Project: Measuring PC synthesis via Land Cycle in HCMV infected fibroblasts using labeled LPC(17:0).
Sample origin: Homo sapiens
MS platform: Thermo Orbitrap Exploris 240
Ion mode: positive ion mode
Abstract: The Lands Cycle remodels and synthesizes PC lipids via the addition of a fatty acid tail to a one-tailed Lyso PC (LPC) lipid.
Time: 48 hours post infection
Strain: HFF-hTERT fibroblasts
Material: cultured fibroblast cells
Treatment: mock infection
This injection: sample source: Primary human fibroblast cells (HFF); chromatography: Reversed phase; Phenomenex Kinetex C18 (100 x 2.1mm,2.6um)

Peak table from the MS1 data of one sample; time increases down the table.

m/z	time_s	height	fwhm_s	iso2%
1313.863	860	5.2e4	3	-
1282.056	870	5.4e4	5	-
1281.051	872	5.7e4	5	-
1425.892	881	5.2e4	4	-
1263.187	885	5.4e4	6	72
445.270	889	5.0e4	7	-
1538.919	897	5.5e4	4	-
531.462	898	6.2e4	96	-
1536.921	898	5.0e4	3	-
441.298	908	8.4e4	417	-
1331.250	912	1.2e5	5	53
751.563	920	5.6e4	4	-
585.484	938	4.8e4	13	-
498.384	940	5.1e4	177	-
660.614	954	6.7e4	47	-
658.589	958	4.8e4	4	-
559.494	959	5.4e4	25	-
497.382	964	1.2e5	180	-
371.316	965	7.4e4	64	-
226.952	966	5.5e4	11	-
972.895	969	4.9e4	11	-
349.295	980	5.0e4	16	-
535.397	981	2.7e5	598	-
983.883	981	1.2e5	16	-
750.559	981	9.8e4	7	-
472.217	981	7.2e4	342	-
946.879	981	5.8e4	4	-
228.232	981	5.4e4	23	-
989.929	981	5.1e4	14	-
740.676	982	7.9e4	5	-
503.414	1005	5.7e4	38	-
483.272	1007	3.2e5	499	-
665.570	1008	5.1e4	126	-
423.214	1009	4.4e5	568	-
662.608	1009	8.8e4	83	-
811.758	1009	5.5e4	20	-
642.343	1009	5.2e4	75	-
703.585	1009	5.0e4	50	-
441.189	1013	5.7e4	160	-
398.363	1013	2.6e5	479	-
526.316	1013	1.9e5	430	-
274.274	1017	1.1e5	442	-
412.189	1017	5.0e4	23	-
600.520	1018	2.9e5	378	-
700.635	1018	1.2e5	167	-
685.616	1018	9.2e4	19	-
569.367	1018	1.9e5	378	-
464.373	1018	1.4e5	181	-
517.220	1023	7.5e4	172	-
972.895	1026	5.1e4	35	-
409.162	1027	1.7e5	493	-
586.453	1027	1.3e5	435	-
573.440	1027	6.1e4	35	-
989.929	1027	5.6e4	16	-
450.212	1029	5.0e4	11	-
214.217	1037	6.9e4	320	-
471.214	1039	1.9e5	478	-
574.316	1044	6.1e4	23	-
491.231	1047	4.9e4	85	-
506.348	1049	9.4e4	67	-
617.466	1049	5.1e4	9	-
683.319	1049	1.3e5	375	-
576.418	1051	5.0e4	66	-
527.320	1052	7.4e4	48	-
526.202	1053	8.0e4	125	-
413.193	1053	5.7e4	43	-
726.370	1053	5.6e4	140	-
906.763	1054	5.3e4	8	-
498.400	1055	1.3e5	399	-
610.410	1055	1.2e5	286	-
405.210	1055	7.6e4	326	-
810.755	1055	7.5e4	37	-
464.264	1056	1.5e5	420	-
762.458	1056	5.2e4	50	-
658.410	1056	5.1e4	144	-
536.337	1056	5.1e4	20	-
420.345	1057	5.8e4	183	-
453.225	1059	2.0e5	446	-
755.695	1059	1.6e5	144	-
725.366	1059	1.0e5	241	-
467.262	1059	7.1e4	79	-
427.173	1060	3.6e5	415	-
499.183	1061	5.7e4	90	-
417.144	1062	7.4e4	265	-
707.356	1062	4.8e4	24	-
428.176	1063	9.2e4	386	-
558.422	1064	8.5e4	138	-
470.223	1064	5.8e4	98	-
442.228	1064	3.3e5	437	-
712.645	1064	1.4e5	117	-
783.727	1064	1.1e5	38	-
895.758	1064	4.9e4	60	-
377.215	1067	2.1e5	560	-
550.353	1068	1.9e5	447	-
457.136	1070	1.2e5	222	-
648.526	1070	5.9e4	62	-
616.463	1071	1.3e5	386	-
532.275	1071	5.8e4	3	-
678.364	1071	5.3e4	72	-
448.269	1073	1.3e5	434	-
